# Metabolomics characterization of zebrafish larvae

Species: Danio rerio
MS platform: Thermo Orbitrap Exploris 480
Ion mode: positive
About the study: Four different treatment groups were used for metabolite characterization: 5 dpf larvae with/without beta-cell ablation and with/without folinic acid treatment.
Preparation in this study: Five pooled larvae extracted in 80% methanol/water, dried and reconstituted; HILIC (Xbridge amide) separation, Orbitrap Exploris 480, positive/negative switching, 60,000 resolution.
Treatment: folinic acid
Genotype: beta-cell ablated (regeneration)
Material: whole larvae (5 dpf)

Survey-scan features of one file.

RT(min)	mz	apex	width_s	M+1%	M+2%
10.77	252.144	8.2e4	105	-	-
10.77	70.065	7.2e4	27	-	-
10.79	274.013	2.7e5	27	-	-
10.79	138.105	9.6e4	11	-	-
10.80	188.165	7.8e4	40	-	-
10.81	74.096	2.6e5	18	-	-
10.82	89.107	6.2e5	6	-	-
10.82	97.040	9.9e4	207	-	-
10.82	181.170	7.6e4	48	-	-
10.87	172.153	1.4e5	87	-	-
10.87	100.076	8.8e4	54	-	-
10.89	182.173	2.8e5	44	-	-
10.89	198.190	2.7e5	46	-	-
10.91	89.107	6.3e5	6	-	-
10.93	189.173	1.1e5	40	-	-
10.94	88.076	3.0e5	93	-	-
10.94	100.112	1.9e5	100	-	-
10.99	82.053	1.3e5	12	-	-
11.00	144.982	1.7e5	108	-	-
11.06	130.086	1.3e5	18	-	-
11.06	146.980	9.2e4	107	-	-
11.16	82.053	1.1e5	5	-	-
11.18	72.081	6.1e5	6	-	-
11.18	194.118	2.9e5	148	-	-
11.18	80.037	1.4e5	102	-	-
11.21	169.170	1.3e5	18	-	-
11.22	89.107	5.8e5	3	-	-
11.22	252.109	8.7e4	100	-	-
11.25	114.066	4.4e5	127	-	-
11.25	279.093	2.2e5	117	21	-
11.29	155.154	1.2e5	148	-	-
11.32	89.107	6.1e5	53	-	-
11.32	136.062	1.9e5	118	-	-
11.33	268.104	9.5e4	114	-	-
11.34	82.053	1.2e5	13	-	-
11.40	140.002	4.3e5	7	-	-
11.53	100.112	2.0e5	109	-	-
11.55	82.053	1.2e5	53	-	-
11.57	72.081	5.4e5	10	-	-
11.67	88.076	2.8e5	83	-	-
11.70	152.118	2.4e5	17	11	-
11.84	74.096	2.6e5	66	-	-
11.92	246.206	4.6e5	103	-	-
12.03	264.217	8.2e4	109	-	-
12.11	72.081	5.1e5	62	-	-
12.11	178.123	1.1e5	84	14	-
12.15	146.165	7.4e4	57	-	-
12.18	74.096	2.3e5	53	-	-
12.18	170.129	9.7e4	114	-	-
12.18	111.092	8.5e4	204	-	-
12.18	222.006	7.5e4	50	-	-
12.19	262.982	7.4e4	72	-	-
12.25	176.139	2.7e5	88	8	-
12.42	199.039	2.9e5	59	-	-
12.52	104.992	2.6e5	123	-	-
12.53	186.995	1.8e5	145	-	-
12.56	195.977	1.3e5	48	-	-
12.59	176.023	1.0e5	50	-	-
12.69	158.012	6.4e5	55	-	-
12.72	136.940	7.2e4	52	-	-
12.75	203.086	5.2e5	146	-	-
12.79	200.023	4.4e5	44	-	-
12.79	170.081	2.3e5	41	-	-
12.79	195.123	1.2e5	147	10	14
12.84	179.035	1.1e5	67	-	-
12.84	151.097	8.5e4	141	-	-
12.86	199.999	1.2e5	56	-	-
12.86	114.091	1.2e5	137	-	-
12.86	204.089	1.0e5	140	-	-
12.88	135.102	1.3e5	49	-	-
12.88	202.969	1.2e5	136	-	-
12.88	300.946	1.0e5	65	-	-
12.88	247.004	8.1e4	60	14	-
12.90	268.999	2.0e5	67	-	-
12.90	218.943	8.7e4	66	-	-
12.91	202.057	1.7e5	28	-	-
12.92	284.972	1.8e5	49	11	-
12.92	182.066	9.5e4	38	-	-
12.92	144.032	8.8e4	30	-	-
12.94	186.043	8.4e4	27	-	-
12.96	201.072	9.2e4	41	-	-
12.97	225.072	1.3e5	30	15	-
12.97	84.044	8.0e4	40	-	-
12.99	142.035	7.0e5	29	11	-
12.99	184.045	5.8e5	26	-	-
12.99	124.024	3.0e5	38	4	-
12.99	160.045	1.7e5	28	-	-
12.99	152.057	1.5e5	26	-	-
12.99	199.001	1.2e5	58	-	-
13.29	130.905	7.7e4	31	-	-
13.88	124.087	7.7e4	3	-	-
13.92	130.905	7.5e4	38	-	-
13.98	124.087	1.5e5	3	-	-
14.19	128.904	8.6e4	12	-	-
16.07	128.904	9.2e4	105	-	-
